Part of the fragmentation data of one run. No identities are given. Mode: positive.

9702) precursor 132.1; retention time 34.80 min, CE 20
peak_list:
  86.1: 100
  89.1: 27

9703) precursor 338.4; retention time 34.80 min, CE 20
peak_list:
  338.4: 100
  90.1: 78

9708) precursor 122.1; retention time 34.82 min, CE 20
peak_list:
  122.1: 100

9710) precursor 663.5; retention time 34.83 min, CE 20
peak_list:
  663.5: 100

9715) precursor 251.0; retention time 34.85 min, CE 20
peak_list:
  224.0: 100
  242.0: 94
  197.0: 42
  251.0: 37

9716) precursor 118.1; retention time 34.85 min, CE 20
peak_list:
  72.1: 100

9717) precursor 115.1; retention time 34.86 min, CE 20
peak_list:
  72.1: 100
  70.1: 61

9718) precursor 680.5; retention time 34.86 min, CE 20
peak_list:
  663.5: 100
  664.5: 48
  607.4: 19
  665.5: 12
  608.4: 8

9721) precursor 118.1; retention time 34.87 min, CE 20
peak_list:
  72.1: 100
  70.1: 11

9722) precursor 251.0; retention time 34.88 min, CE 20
peak_list:
  224.0: 100
  242.0: 81
  197.0: 69
  251.0: 34

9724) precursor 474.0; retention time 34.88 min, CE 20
peak_list:
  474.0: 100
  465.0: 94

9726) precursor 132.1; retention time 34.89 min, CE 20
peak_list:
  86.1: 100
  89.1: 23

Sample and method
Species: Homo sapiens
MS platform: Bruker Impact II QqTOF
Preparation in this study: Serum extracted with methanol and methyl tert-butyl ether, polar phase reconstituted in acetonitrile/water; HILIC (SeQuant ZIC-pHILIC) LC-MS/MS on Bruker Impact II QqTOF, data-dependent acquisition, positive mode.
Material: serum
Clinical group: decompensated NAFLD-related cirrhosis
Method: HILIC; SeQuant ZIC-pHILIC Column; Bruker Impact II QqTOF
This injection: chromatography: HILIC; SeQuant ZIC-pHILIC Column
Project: Cirrhosis-related metabolomics study
